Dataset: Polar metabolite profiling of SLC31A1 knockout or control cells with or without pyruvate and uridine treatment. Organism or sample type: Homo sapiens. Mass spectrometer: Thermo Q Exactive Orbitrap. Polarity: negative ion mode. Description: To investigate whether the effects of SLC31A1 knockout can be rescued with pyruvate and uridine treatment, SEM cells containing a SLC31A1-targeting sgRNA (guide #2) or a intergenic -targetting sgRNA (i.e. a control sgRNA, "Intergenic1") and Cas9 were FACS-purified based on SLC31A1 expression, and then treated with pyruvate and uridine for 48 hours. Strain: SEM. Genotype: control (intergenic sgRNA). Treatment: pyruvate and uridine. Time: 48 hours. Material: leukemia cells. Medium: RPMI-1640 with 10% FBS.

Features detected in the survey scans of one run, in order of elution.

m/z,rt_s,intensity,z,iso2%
368.056,549,1.4e6,1,-
182.010,549,1.2e6,-,-
335.043,549,1.1e6,1,-
347.043,549,7.1e5,-,-
291.036,549,6.3e5,-,-
379.089,549,5.6e5,-,-
169.014,549,5.4e5,-,-
201.021,549,4.5e5,-,-
327.048,549,4.4e5,1,-
287.041,549,4.4e5,1,-
76.970,549,4.4e5,-,-
319.048,549,4.0e5,-,-
363.038,549,3.9e5,-,-
141.019,549,3.4e5,-,-
291.072,549,3.3e5,-,-
392.052,549,2.8e5,-,-
166.044,549,2.7e5,-,-
365.055,549,2.4e5,-,-
376.041,549,2.4e5,-,-
233.030,549,2.1e5,-,-
276.072,549,2.1e5,-,-
334.047,549,2.1e5,-,-
394.052,549,1.9e5,-,-
468.100,549,1.7e5,-,-
575.108,549,1.7e5,-,-
265.020,549,1.7e5,-,-
682.133,549,1.6e5,-,-
262.018,549,1.4e5,-,-
257.030,549,1.3e5,-,-
263.089,549,1.3e5,-,-
442.093,549,1.1e5,-,-
188.056,551,4.3e5,-,-
181.991,551,3.7e5,-,-
130.015,551,2.9e5,-,-
309.046,551,2.9e5,-,-
183.030,551,2.7e5,-,-
273.073,551,2.1e5,-,-
411.078,551,1.4e5,-,-
551.069,551,1.2e5,-,-
398.995,551,1.2e5,-,-
284.268,551,1.1e5,-,-
261.025,551,1.0e5,-,-
571.054,551,9.4e4,-,-
257.981,552,2.8e5,-,-
407.064,552,1.3e5,-,-
278.060,552,1.0e6,-,-
175.043,552,6.1e5,-,-
139.023,552,3.9e5,-,-
139.004,552,3.3e5,-,-
408.060,552,2.7e5,-,-
248.973,552,2.6e5,-,-
395.064,552,2.1e5,-,-
523.074,552,1.6e5,-,-
317.033,552,1.5e5,-,-
362.109,552,1.5e5,-,-
479.085,552,1.5e5,-,-
166.014,552,1.4e5,-,-
463.080,552,1.4e5,-,-
454.057,552,1.1e5,-,-
381.049,553,2.1e5,-,-
221.030,554,4.8e5,-,-
135.056,554,4.2e5,-,-
254.991,554,4.1e5,-,-
153.019,554,3.4e5,-,-
136.033,554,2.9e5,-,-
233.030,554,2.1e5,-,-
223.046,554,2.0e5,-,-
177.004,554,1.7e5,-,-
327.033,554,1.4e5,-,-
325.067,554,1.3e5,-,-
419.065,554,1.3e5,-,-
482.087,554,8.0e4,-,-
460.078,555,2.7e5,-,-
174.965,555,1.6e6,-,-
292.067,555,5.9e5,1,-
175.051,555,5.8e5,-,-
337.041,555,4.4e5,-,-
295.067,555,4.3e5,-,-
405.068,555,3.7e5,-,-
259.046,555,2.9e5,-,-
148.994,555,2.6e5,-,-
321.082,555,2.3e5,-,-
333.068,555,2.3e5,-,-
96.009,555,2.2e5,-,-
273.073,555,1.5e5,-,-
417.067,555,1.3e5,-,-
315.012,555,1.2e5,-,-
499.095,555,1.1e5,-,-
437.021,555,9.4e4,-,-
445.099,555,8.6e4,-,-
508.083,555,8.6e4,-,-
493.063,555,8.6e4,-,-
393.048,557,9.6e5,-,-
187.025,557,3.2e5,-,-
96.977,557,3.1e5,-,-
331.031,557,2.8e5,1,-
142.015,557,2.3e5,-,-
361.078,557,1.9e5,-,-
262.057,557,1.4e5,-,-
360.026,557,1.2e5,-,-
